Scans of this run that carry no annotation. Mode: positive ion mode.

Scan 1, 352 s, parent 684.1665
656.1707   100; 521.1409   58; 594.1708   56; 657.1752   42; 522.1401   19; 595.1731   19; 680.4647   16; 498.1514   13; 612.1798   10; 681.4695   9

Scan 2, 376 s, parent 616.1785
616.1772   100; 557.1641   35; 558.1667   14; 614.1799   9; 540.0103   6; 477.9858   4; 572.1537   3; 559.1721   3; 455.9887   3; 557.0855   3

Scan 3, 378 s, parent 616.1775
616.1769   100; 557.1633   28; 558.1682   11; 614.1758   9; 540.0116   4; 555.1734   3; 498.1590   3; 475.9940   3; 559.1707   2; 572.1479   2

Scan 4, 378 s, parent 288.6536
184.0730   100; 124.9987   33; 154.9414   25; 180.9587   25; 86.0969   25; 240.0980   24; 190.9664   15; 198.9690   15; 172.9547   14; 136.9312   12

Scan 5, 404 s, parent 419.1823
419.1839   100; 146.9816   10; 221.0547   7; 329.8896   6; 369.1963   6; 321.1414   6; 341.1825   5

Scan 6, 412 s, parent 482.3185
283.2634   100; 341.3055   32; 284.2663   15; 342.3107   6; 482.3149   4; 285.2731   3; 310.3135   3

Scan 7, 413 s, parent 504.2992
283.2636   100; 284.2673   21; 504.2991   21; 341.3080   13; 473.1960   11; 342.3152   7; 120.9662   7; 102.0917   7; 461.2612   6; 184.0755   6

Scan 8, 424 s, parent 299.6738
184.0739   100; 104.1069   60; 131.0034   38; 228.9790   36; 154.9426   31; 136.9292   28; 172.9512   25; 190.9622   25; 216.9770   24; 180.9565   20

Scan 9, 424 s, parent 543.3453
487.2808   100; 104.1058   33; 488.2851   17; 341.3028   13; 146.9816   11; 86.0969   4; 360.3659   4

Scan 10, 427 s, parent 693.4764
693.4774   100; 184.0748   7; 185.0794   2

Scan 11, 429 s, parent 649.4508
649.4506   100; 184.0747   20; 647.2026   3; 633.1678   2

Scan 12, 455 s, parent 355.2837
355.2825   100; 335.1910   14; 317.1815   5; 336.1973   2; 97.0999   2; 338.3741   2

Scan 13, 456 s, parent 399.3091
399.3080   100; 337.2070   8; 175.0190   4; 331.2144   3; 339.2288   2; 231.0781   2; 163.0158   2; 338.2062   2; 216.9790   2; 319.1949   2

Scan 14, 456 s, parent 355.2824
355.2825   100; 335.1911   13; 303.1849   10; 317.1778   6; 304.1908   5

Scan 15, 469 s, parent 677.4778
677.4811   100; 184.0742   22; 185.0775   2

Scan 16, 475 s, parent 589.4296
589.4276   100; 311.2929   4; 519.2639   2

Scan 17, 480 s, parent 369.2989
369.2977   100; 339.2076   12; 338.2106   9; 341.1959   9

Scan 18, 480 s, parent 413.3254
413.3242   100; 311.2958   13; 163.0173   4

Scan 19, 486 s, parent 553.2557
553.2570   100; 337.2046   15; 478.3300   7; 505.3582   5; 504.3531   5; 550.6379   4; 86.0976   4; 502.3317   4; 420.1784   3; 507.3837   3

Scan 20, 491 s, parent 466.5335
466.5348   100; 465.2281   12

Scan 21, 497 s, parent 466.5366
466.5358   100; 465.2371   6; 466.2473   4

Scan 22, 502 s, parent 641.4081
641.4062   100; 639.3961   21; 311.2957   4; 301.2099   3; 283.2679   3; 255.2322   3

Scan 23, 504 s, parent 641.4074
641.4076   100; 639.3895   19; 283.2624   3; 371.2681   2; 301.2145   2; 255.2383   2; 311.2928   2

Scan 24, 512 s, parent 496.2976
494.5655   100; 496.2970   35; 90.9774   10; 226.9512   9; 158.9623   6; 441.2169   5; 184.0729   4

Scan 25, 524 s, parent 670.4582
670.4549   100; 283.2655   9; 311.2930   8; 668.6160   6

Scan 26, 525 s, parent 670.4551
670.4579   100; 311.2946   18; 311.2612   6; 283.2666   6; 668.6266   5; 184.0719   4

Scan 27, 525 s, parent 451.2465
451.2481   100; 198.9653   5

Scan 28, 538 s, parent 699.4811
699.4816   100; 184.0733   72; 339.2885   25; 311.2920   14; 226.9531   14; 121.1014   7; 311.2601   6; 279.2765   5; 312.2976   4; 696.6500   4

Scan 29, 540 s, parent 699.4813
699.4807   100; 184.0740   83; 339.2898   30; 226.9526   22; 362.9266   13; 311.2924   7; 279.2673   7; 697.6454   5; 364.2625   5; 158.9639   5

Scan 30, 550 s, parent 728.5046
728.5001   100; 184.0746   73; 339.2910   31; 146.9823   17; 542.4956   12; 340.2924   8; 361.2760   8; 362.2774   8; 669.4461   8; 544.4999   8

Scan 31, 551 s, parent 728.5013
728.4994   100; 184.0738   85; 339.2906   26; 146.9825   19; 545.4552   11; 337.2740   9; 725.8250   8; 585.5201   8; 542.4922   8; 544.5131   7

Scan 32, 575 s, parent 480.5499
480.5523   100; 478.5468   5

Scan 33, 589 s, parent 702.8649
226.9526   100; 184.0737   68; 158.9642   17; 362.9252   8; 339.2907   7; 90.9770   7; 185.0739   5; 678.4520   5; 678.7890   5

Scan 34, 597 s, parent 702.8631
226.9518   100; 158.9648   26; 184.0732   22; 362.9283   13; 264.2674   9; 430.9160   8; 227.9555   6; 294.9352   6; 90.9761   6; 265.9698   5

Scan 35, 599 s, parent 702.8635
226.9520   100; 158.9635   25; 184.0737   17; 362.9287   12; 264.2687   10; 90.9771   7; 294.9421   6; 430.9126   6; 282.2812   5; 265.9628   4

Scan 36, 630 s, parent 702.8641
226.9526   100; 158.9651   26; 362.9266   14; 90.9782   10; 265.9616   9; 430.9131   9; 227.9540   6; 129.9878   5; 294.9422   5

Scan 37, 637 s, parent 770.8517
226.9516   100; 362.9274   19; 158.9647   11; 430.9171   8; 265.9622   6; 294.9386   4; 227.9564   4; 498.8992   4; 90.9763   4

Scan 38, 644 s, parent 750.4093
709.3821   100; 710.3845   50; 711.3808   45; 712.3868   16; 226.9517   5

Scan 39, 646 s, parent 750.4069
709.3812   100; 710.3850   46; 711.3839   45; 712.3820   20; 713.3897   4; 226.9520   3

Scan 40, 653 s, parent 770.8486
226.9523   100; 158.9644   16; 362.9278   14; 430.9135   14; 265.9639   12; 294.9397   8; 311.2965   8; 90.9783   6; 129.9870   4; 283.2651   4

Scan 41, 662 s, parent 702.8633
226.9518   100; 158.9639   24; 362.9245   14; 90.9773   10; 265.9656   9; 430.9174   6; 227.9538   6; 294.9403   4

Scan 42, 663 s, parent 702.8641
226.9522   100; 158.9650   30; 362.9259   18; 90.9772   10; 294.9388   7; 265.9631   7; 227.9561   6; 129.9877   3; 430.9164   3

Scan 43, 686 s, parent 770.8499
226.9522   100; 362.9285   26; 158.9646   19; 430.9164   14; 294.9382   9; 265.9603   7; 90.9759   6; 227.9568   6

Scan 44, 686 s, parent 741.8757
265.9626   100; 226.9519   88; 158.9647   26; 129.9887   25; 333.9511   12; 362.9274   11; 599.5024   10; 197.9730   10; 90.9778   9; 401.9408   9

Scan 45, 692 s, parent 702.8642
226.9523   100; 158.9642   24; 362.9282   17; 430.9166   7; 265.9616   6; 90.9765   6; 294.9379   4; 227.9560   4

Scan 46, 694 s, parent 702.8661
226.9516   100; 158.9639   22; 362.9277   16; 90.9768   10; 294.9424   7; 265.9621   5; 430.9156   5; 227.9524   4

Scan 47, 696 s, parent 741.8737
265.9630   100; 226.9520   94; 158.9640   32; 401.9353   19; 90.9762   17; 129.9881   14; 197.9758   12; 266.9623   11; 362.9283   7; 294.9395   7

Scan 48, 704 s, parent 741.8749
226.9513   100; 265.9638   94; 129.9889   30; 158.9647   24; 401.9383   15; 362.9272   13; 197.9748   9; 90.9761   9; 266.9683   8; 430.9237   5

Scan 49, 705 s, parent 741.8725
265.9633   100; 226.9517   82; 158.9644   24; 129.9873   19; 401.9374   14; 197.9757   13; 469.9237   12; 362.9279   10; 294.9407   9; 90.9766   8

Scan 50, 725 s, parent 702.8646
226.9524   100; 158.9646   27; 362.9271   15; 90.9771   10; 294.9394   7; 430.9147   6; 227.9565   3

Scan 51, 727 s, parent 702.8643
226.9524   100; 158.9646   23; 362.9273   17; 227.9531   5; 294.9426   5; 90.9759   4; 430.9099   3

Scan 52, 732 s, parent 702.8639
226.9520   100; 158.9649   26; 362.9275   18; 430.9156   7; 294.9401   6; 90.9761   6; 227.9546   4

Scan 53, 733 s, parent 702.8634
226.9521   100; 158.9646   21; 362.9269   12; 90.9765   7; 430.9135   5; 294.9392   5; 227.9537   4

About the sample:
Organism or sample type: Mus musculus
Mass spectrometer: impact
Preparation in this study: Tissue extracts analysed by C18 reversed-phase UHPLC on a Bruker maXis Impact, positive polarity LC-MS/MS.
Sample: material: vagina; method: C18 RP-UHPLC positive maXis Impact; treatment: Candida colonization
Tags: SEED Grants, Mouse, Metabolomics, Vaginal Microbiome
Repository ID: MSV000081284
